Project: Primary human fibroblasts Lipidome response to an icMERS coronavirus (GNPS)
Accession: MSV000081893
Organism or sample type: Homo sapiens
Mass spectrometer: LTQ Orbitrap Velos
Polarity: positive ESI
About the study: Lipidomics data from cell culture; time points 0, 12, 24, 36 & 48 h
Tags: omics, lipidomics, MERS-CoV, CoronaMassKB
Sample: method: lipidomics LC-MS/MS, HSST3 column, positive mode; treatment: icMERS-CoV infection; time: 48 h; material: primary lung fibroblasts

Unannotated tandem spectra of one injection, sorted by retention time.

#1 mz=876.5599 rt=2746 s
mz,intensity
267.3034,14
300.9759,18
341.2898,18
397.4129,14
468.2932,14
478.7189,13
558.7187,13
592.2885,16
604.6360,14
608.3114,13
610.7014,21
613.5862,14
616.6870,15
620.5486,14
649.6404,13
672.7325,16
691.6714,100
693.8864,16
695.6676,18
718.7150,25
722.6730,14
760.6858,17
775.6505,26
778.7407,13
789.8750,45
791.7064,31
816.8147,33
817.7086,97
818.6552,20
823.7821,16
834.7572,18
840.9203,28
841.6270,29
844.8578,26
858.8876,52
859.7367,88

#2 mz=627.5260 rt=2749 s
mz,intensity
204.2317,3
265.2469,2
269.2337,6
270.3206,7
271.2838,3
315.2551,4
339.3614,54
340.3541,100
341.3518,81
342.2144,3
343.4108,2
344.3788,3
370.3718,2
395.3614,2
609.5815,8

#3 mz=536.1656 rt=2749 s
mz,intensity
147.0655,2
149.0449,49
167.0554,15
221.0841,10
223.0635,10
225.0428,4
239.0948,7
281.0511,55
299.0618,100
326.9658,4
341.0181,7
344.9763,21
355.0697,2
359.0286,16
415.0365,43
503.1078,3

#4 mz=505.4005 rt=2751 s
mz,intensity
115.0924,14
137.1289,30
191.1530,52
197.1093,24
242.7834,12
259.3203,35
267.2867,15
277.2438,17
279.2902,12
282.3351,39
283.1574,46
293.3485,52
299.1667,26
343.1830,33
359.3369,24
364.1642,18
379.3239,40
417.3922,84
421.6874,16
429.3459,37
431.4179,27
432.4095,34
435.5184,20
442.4386,15
445.3108,66
447.4187,48
448.8271,27
455.7291,18
459.7665,49
467.4718,23
470.3415,27
484.8946,38
488.4344,100
494.1861,41
496.0085,21
497.3144,79

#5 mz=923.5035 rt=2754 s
mz,intensity
95.0856,6
105.0698,2
107.0854,2
109.1009,3
119.0854,3
121.1011,3
133.1012,2
203.1795,4
227.2004,7
265.2531,4
280.9729,12
298.9931,100
313.2730,5
316.9935,4
321.2097,10
339.2208,3
339.2893,46
343.1945,65
361.2733,6
369.2097,13
387.2893,3
399.2211,9
425.2359,3
457.2033,11
475.2131,12
479.1860,8
545.2207,5
567.2028,5
585.2115,3
619.2540,3
625.5187,22
637.2664,5
641.2372,3
659.2520,5
779.4537,8
923.4938,36

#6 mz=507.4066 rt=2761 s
mz,intensity
225.0675,3
253.0527,4
283.0555,3
293.2046,2
407.4855,3
419.4846,3
431.4294,4
433.4008,3
447.4794,8
448.4082,16
449.5093,3
463.7001,2
471.5334,9
475.3722,4
477.5478,5
489.4901,100
490.4973,10
498.8349,4

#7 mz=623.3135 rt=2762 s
mz,intensity
249.1327,4
267.2426,58
313.2947,3
322.0296,34
367.3990,2
535.3937,2
563.5793,3
567.4567,24
571.3552,2
604.8049,9
605.8095,34
606.4960,100
615.1463,3

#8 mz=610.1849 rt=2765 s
mz,intensity
104.1071,6
149.0448,31
167.0554,9
184.0733,16
185.0769,3
221.0841,39
225.0427,5
239.0947,24
266.9987,6
268.9783,2
281.0511,20
285.0096,64
299.0617,36
326.9650,2
344.9762,11
355.0698,100
359.0286,3
373.0803,2
400.9848,17
415.0363,8
418.9953,12

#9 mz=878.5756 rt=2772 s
mz,intensity
287.1548,30
299.1801,11
419.4886,9
425.5056,14
464.5087,15
473.6990,9
492.3850,15
518.4508,9
567.6744,12
611.5010,14
618.6122,11
623.6804,28
642.6049,11
664.6077,10
679.8048,11
702.6353,11
723.5859,18
736.4131,12
760.6638,18
769.9366,12
776.9617,9
777.7800,10
784.8544,11
791.5023,90
793.8157,16
797.0176,13
806.9027,14
810.7638,9
818.8237,16
819.6521,16
820.8228,15
844.1062,22
846.7822,14
850.6309,15
860.6788,100
861.7163,95

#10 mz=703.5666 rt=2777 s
mz,intensity
184.0899,100
185.0663,24
186.0580,9
643.5611,2
684.6839,6
685.7232,13

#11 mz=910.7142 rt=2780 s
mz,intensity
283.1355,2
285.0934,4
286.1227,3
339.3945,4
369.4171,9
628.7903,3
629.6419,4
648.7142,8
649.6729,19
650.8248,17
651.6599,100
652.8033,7
667.9319,2
669.7518,3
738.1700,2
849.9038,3
851.7804,3
861.8202,4
867.7241,3
893.6554,11
894.8110,7

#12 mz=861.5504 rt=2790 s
mz,intensity
281.0609,5
299.1593,27
470.5438,9
475.4217,12
477.5135,6
504.8847,7
505.5058,11
518.6056,10
519.7696,9
523.4276,12
537.7703,8
563.8069,5
581.5179,7
601.7894,47
650.6663,6
669.6894,5
676.7426,27
678.6599,7
723.8618,11
731.6047,6
769.6676,11
773.6024,6
776.7560,31
784.3239,6
791.6022,10
800.0740,5
801.8518,27
802.7522,19
803.7227,6
825.8320,15
827.6035,5
829.7889,7
831.6173,6
842.8231,5
843.8052,100
844.8442,38

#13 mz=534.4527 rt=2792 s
mz,intensity
105.0713,45
106.9272,57
184.0733,45
217.0541,43
306.3128,52
314.0086,45
363.9485,51
423.1675,100
454.9175,45
474.9418,42
479.2344,94
498.0797,46
505.9472,43
516.4805,77

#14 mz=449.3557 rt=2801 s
mz,intensity
85.0592,15
99.0891,14
100.0957,7
141.0907,59
142.1107,39
143.1581,12
149.0466,4
150.0454,3
151.1264,3
289.0979,38
290.1872,99
291.1771,100
307.2047,6
308.2114,15
309.2289,18
361.3930,3
389.2775,4
391.4451,13
393.3060,3
431.4898,46
432.3220,2
433.2192,5

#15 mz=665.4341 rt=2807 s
mz,intensity
106.9297,2
146.9818,29
149.0599,4
184.0732,8
191.1060,3
254.1191,2
419.3926,3
479.2366,4
497.2391,10
519.4896,3
533.4738,3
535.2961,16
540.4760,35
541.4781,100
553.3005,9
591.3603,22
609.3688,5
647.4211,26

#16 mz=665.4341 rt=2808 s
mz,intensity
540.6456,10
541.6600,11
553.3866,3
591.5237,11
609.4847,37
647.5933,100
648.4900,3

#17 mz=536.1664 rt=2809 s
mz,intensity
149.0449,50
167.0554,15
221.0842,10
223.0635,10
225.0426,3
239.0948,7
281.0512,57
299.0618,100
326.9659,4
341.0179,8
344.9763,21
355.0699,2
359.0287,16
415.0366,43
503.1063,3

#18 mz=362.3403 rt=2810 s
mz,intensity
95.0856,5
97.1014,4
109.1015,6
110.1047,4
123.1156,5
128.1601,4
137.1319,4
161.8817,4
170.8159,4
189.2340,4
228.0379,3
302.8899,4
344.2981,4
362.3389,100

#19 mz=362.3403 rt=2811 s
mz,intensity
83.1139,5
97.0539,10
101.0825,16
111.0992,11
123.1046,7
135.0683,8
136.9498,7
164.1324,8
171.0189,6
172.0933,13
183.1653,5
184.2138,12
200.2339,6
208.2556,6
221.2767,5
229.2068,6
232.2804,7
247.2857,7
250.3006,11
260.2586,14
275.1341,5
283.1288,7
285.0828,5
299.2767,5
302.2809,12
306.3742,9
311.3226,8
321.2416,6
326.4037,17
327.1656,23
332.3061,17
334.4109,11
343.3562,8
344.3733,68
345.2407,100
353.3639,9

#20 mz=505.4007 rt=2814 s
mz,intensity
121.1264,3
137.1169,7
159.2012,2
184.1747,3
194.8493,3
209.2616,2
223.2301,6
265.3141,6
281.1383,6
282.1252,3
283.1461,10
303.3582,4
317.1171,3
321.3690,3
336.1884,4
343.1173,3
345.3119,5
349.4120,2
355.2952,4
361.2995,2
385.3158,3
413.3534,2
433.4567,3
445.4706,6
447.5008,20
448.4616,2
459.6948,9
469.5416,19
473.6875,2
475.0991,3
477.7749,2
487.5478,100
488.5735,8
489.2426,5
490.5195,3
497.0375,22

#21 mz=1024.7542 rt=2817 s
mz,intensity
99.0442,2
111.0440,3
227.2004,97
255.2316,27
283.2632,100

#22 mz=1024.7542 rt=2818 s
mz,intensity
227.1981,35
255.3044,17
283.3029,100
309.3542,4
587.6279,3
1007.7794,20

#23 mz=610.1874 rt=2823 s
mz,intensity
149.0448,16
167.0553,5
184.0732,2
221.0841,25
225.0428,3
239.0946,16
266.9987,3
281.0511,12
285.0095,29
299.0616,21
344.9761,5
355.0696,100
373.0804,2
400.9846,11
415.0363,10
418.9950,8
489.0556,2

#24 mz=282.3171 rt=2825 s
mz,intensity
149.1747,2
153.1666,3
165.1657,2
208.2078,3
212.1834,8
222.2466,4
223.2657,4
224.2589,3
240.2536,5
246.2859,11
247.3087,48
264.2596,22
265.2933,100
266.1861,5

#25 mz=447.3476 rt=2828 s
mz,intensity
85.0971,11
99.0907,11
141.1106,63
149.0559,6
289.2262,100
289.8953,3
307.2179,24

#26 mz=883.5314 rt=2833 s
mz,intensity
283.0425,58
601.6809,26
623.6360,100
641.6998,6

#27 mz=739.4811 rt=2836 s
mz,intensity
184.0304,44
185.0326,8
255.2834,2
503.4609,6
556.5870,8
665.5231,2
679.5735,5
680.5667,100
681.6199,3
721.6434,8

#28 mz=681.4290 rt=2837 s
mz,intensity
124.9994,3
164.0083,2
184.0731,100
185.0767,34
186.0773,31
187.0802,4
340.3208,3
341.3228,5
439.2011,3
457.1769,7
479.2330,4
481.2126,12
495.2666,8
513.2396,71
535.2963,16
537.2752,27
540.4750,10
569.3010,44
591.3592,17
593.3382,11
625.3648,11
647.4202,12

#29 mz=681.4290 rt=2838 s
mz,intensity
184.1244,2
569.4414,14
591.5142,3
625.4851,100
626.2738,4
647.6060,11

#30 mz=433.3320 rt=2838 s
mz,intensity
98.9843,100
208.9529,16
210.9499,20
212.9469,3
320.9202,2

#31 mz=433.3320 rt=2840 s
mz,intensity
85.1018,14
127.0792,21
149.0776,8
191.2357,3
208.9898,9
211.0380,11
213.1465,2
274.3391,2
275.2086,49
289.2358,41
290.1544,2
293.2941,15
307.3395,13
318.9865,15
320.9982,100
322.0956,7
322.9783,71
323.9806,5
343.1857,3
345.2629,6
359.4192,2
361.4330,2
363.4225,3
373.3498,2
374.4303,2
375.4322,7
377.3975,5
387.4615,4
391.4217,3
397.4203,4
398.4339,2
415.5009,45
416.3515,13

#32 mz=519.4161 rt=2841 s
mz,intensity
165.1867,3
249.3064,5
265.3181,3
277.2909,2
281.2103,3
313.2862,2
333.3048,3
347.2851,3
363.3387,4
377.3753,3
383.3843,2
404.7851,5
407.4070,4
415.1259,4
419.4515,4
431.3483,5
435.4174,3
443.4565,5
445.4546,6
446.5377,4
455.5240,3
456.7083,2
459.4821,10
461.5122,13
463.3484,43
474.5257,58
475.5065,4
477.5224,4
483.6552,12
487.5373,4
491.7204,3
501.5327,100
502.5508,9
503.3034,12
504.1191,3
512.0271,4

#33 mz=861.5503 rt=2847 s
mz,intensity
299.0408,8
345.3190,7
424.4243,4
478.5131,4
505.3770,8
508.3405,5
523.4039,18
537.6293,4
555.4214,4
601.6965,100
605.4413,8
619.6702,5
623.5076,4
676.6625,19
687.5811,7
700.5818,4
707.6162,4
711.6495,6
717.7433,6
726.5179,5
731.6182,6
750.4801,5
751.5576,5
760.4579,6
763.8291,8
773.6602,5
776.7278,51
799.9023,4
801.9755,16
803.0364,12
803.8250,4
818.6346,5
829.8134,5
831.2205,5
843.7367,51
844.8824,29

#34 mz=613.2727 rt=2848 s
mz,intensity
239.2551,32
327.3620,12
340.1877,23
341.3429,3
355.1454,3
356.1259,6
357.2368,9
358.1441,6
594.7086,3
596.2541,100

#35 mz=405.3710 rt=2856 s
mz,intensity
167.1364,4
293.3052,100
294.2289,9
347.4220,2
377.4443,2
387.4153,20
388.3412,2

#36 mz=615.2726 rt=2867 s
mz,intensity
241.2277,5
327.3858,6
328.4025,3
340.1103,4
341.1076,4
342.0298,6
360.2306,3
596.6202,5
597.4296,16
598.3367,100
607.1567,3

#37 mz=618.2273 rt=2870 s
mz,intensity
103.8610,5
106.9252,4
130.0442,5
146.9135,5
149.9537,5
293.7718,5
342.1084,5
385.4555,6
412.6995,5
415.3288,5
520.5746,9
618.2269,100

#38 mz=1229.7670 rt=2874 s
mz,intensity
287.8242,11
306.1820,7
325.3337,19
383.2867,7
395.0015,13
413.3427,20
439.3320,9
525.6510,8
603.5952,31
697.7739,10
727.7819,22
801.8691,26
842.5839,29
887.0490,18
890.6569,18
893.8151,19
912.6409,24
916.7587,37
919.6619,8
938.8031,100
945.7054,40
948.2733,40
952.7609,11
972.8038,26
973.9720,29
1022.0388,14
1026.1287,36
1067.8176,23
1100.1542,12
1144.9833,17
1155.8311,16
1172.1169,17
1194.1681,36
1211.9756,23
1213.8394,26
1224.7007,16

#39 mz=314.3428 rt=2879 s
mz,intensity
69.1020,3
123.0424,12
137.0947,5
137.8580,2
154.1207,8
189.2130,9
202.9992,3
208.2664,9
216.1747,8
225.2680,8
231.2085,5
240.2906,9
280.2676,4
297.3674,100
298.1335,5

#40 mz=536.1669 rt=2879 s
mz,intensity
149.0449,49
167.0555,16
221.0842,10
223.0635,10
225.0429,3
239.0948,7
281.0513,56
299.0619,100
326.9656,4
341.0179,7
344.9764,22
355.0695,2
359.0287,16
415.0367,43
503.1074,3
